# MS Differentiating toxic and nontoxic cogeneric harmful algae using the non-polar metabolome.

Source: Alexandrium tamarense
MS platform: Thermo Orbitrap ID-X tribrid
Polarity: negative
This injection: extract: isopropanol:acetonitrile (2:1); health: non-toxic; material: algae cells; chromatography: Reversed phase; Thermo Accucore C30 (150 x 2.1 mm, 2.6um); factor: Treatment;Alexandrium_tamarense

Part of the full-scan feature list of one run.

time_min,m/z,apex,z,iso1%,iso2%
3.78,655.458,2.0e5,-,-,-
3.78,727.500,1.9e5,1,39,-
3.78,815.532,1.4e5,-,-,-
3.78,606.474,1.3e5,-,-,-
3.78,911.482,1.2e5,-,-,-
3.78,916.534,1.2e5,-,-,-
3.78,469.030,1.1e5,-,-,-
3.78,830.535,9.1e4,-,-,-
3.78,419.032,8.5e4,-,-,-
3.78,832.595,7.9e4,-,-,-
3.78,218.989,7.6e4,-,-,-
3.79,765.516,1.5e5,1,55,-
3.79,958.575,9.0e4,-,-,-
3.79,647.433,7.6e4,-,-,-
3.80,1455.056,9.0e4,1,117,-
3.80,705.489,2.4e5,1,44,-
3.80,784.559,1.9e5,-,-,-
3.81,1897.245,7.9e4,-,-,-
3.82,835.570,4.2e5,1,26,28
3.82,851.624,1.1e5,-,-,-
3.83,837.652,1.4e5,-,-,-
3.83,786.580,7.6e4,-,-,-
3.84,784.566,2.0e5,-,-,-
3.84,749.515,1.2e5,1,68,-
3.84,1898.247,8.1e4,1,62,-
3.85,836.564,2.2e5,-,-,-
3.85,173.436,1.7e5,-,-,-
3.85,785.558,1.3e5,1,66,-
3.85,1566.968,8.3e4,-,-,-
3.85,1634.164,7.7e4,1,95,83
3.86,880.599,3.8e5,-,-,-
3.86,1544.160,1.5e5,1,76,60
3.86,1712.180,1.3e5,1,92,-
3.86,846.529,1.1e5,-,-,-
3.87,1468.091,9.1e4,1,108,-
3.88,785.567,1.5e5,-,-,-
3.88,811.464,9.8e4,-,-,-
3.88,670.488,9.2e4,-,-,-
3.89,1505.071,4.4e5,1,110,59
3.89,719.487,4.0e5,1,40,-
3.89,742.503,1.2e5,-,-,-
3.89,746.542,9.0e4,-,-,-
3.89,785.577,8.4e4,-,-,-
3.90,985.505,1.1e5,1,46,-
3.90,1616.157,7.7e4,-,-,-
3.91,793.559,7.9e4,-,-,-
3.91,756.518,7.4e4,-,-,-
3.92,705.474,2.8e5,1,46,-
3.92,972.627,2.8e5,1,63,-
3.92,837.585,2.2e5,1,61,-
3.92,875.562,1.8e5,1,55,-
3.92,695.445,8.8e4,-,-,-
3.92,749.480,3.0e5,1,52,-
3.92,811.475,2.6e5,1,70,32
3.92,745.511,1.9e5,1,45,-
3.92,1487.981,1.8e5,1,89,40
3.92,670.453,1.7e5,-,-,-
3.92,1552.070,1.5e5,1,129,66
3.92,748.484,8.4e4,-,-,-
3.92,819.451,8.3e4,-,-,-
3.93,585.328,4.5e5,1,23,15
3.93,1615.129,4.0e5,1,132,58
3.93,631.334,1.6e5,-,-,-
3.93,736.493,9.5e4,1,49,-
3.94,1624.114,2.4e5,1,102,60
3.94,674.476,1.8e5,1,35,-
3.95,1013.514,3.2e5,1,75,-
3.95,843.412,1.4e5,-,-,-
3.95,469.402,1.4e5,-,-,-
3.95,1681.992,8.8e4,1,109,95
3.95,913.499,8.4e4,-,-,-
3.95,1043.560,7.5e4,-,-,-
3.96,915.457,4.1e5,1,78,27
3.96,929.525,3.6e5,1,66,-
3.96,669.450,3.5e5,-,-,-
3.96,1780.146,2.7e5,1,106,57
3.96,878.528,2.6e5,1,43,-
3.96,1433.002,2.1e5,1,101,32
3.96,975.515,1.8e5,-,-,-
3.96,793.515,1.1e5,1,50,-
3.96,1667.002,9.5e4,-,-,-
3.96,1459.017,8.7e4,1,104,-
3.96,861.534,7.8e4,-,-,-
3.96,887.533,7.5e4,-,-,-
3.97,996.657,3.1e5,1,63,-
3.97,863.530,2.3e5,1,48,-
3.97,1654.055,2.2e5,1,84,47
3.97,871.558,2.0e5,1,51,-
3.97,1739.046,9.4e4,-,-,-
3.97,481.030,7.7e4,-,-,-
3.98,597.452,3.8e5,1,36,-
3.98,173.435,1.3e5,-,-,-
3.98,1107.318,1.2e5,1,46,-
3.98,1167.927,1.2e5,1,82,-
3.98,750.553,8.4e4,1,64,-
3.98,800.569,8.3e4,-,-,-
3.98,399.009,7.9e4,-,-,-
3.98,862.535,7.8e4,-,-,-
3.99,1567.093,2.9e5,1,88,51
3.99,231.932,1.9e5,-,-,-
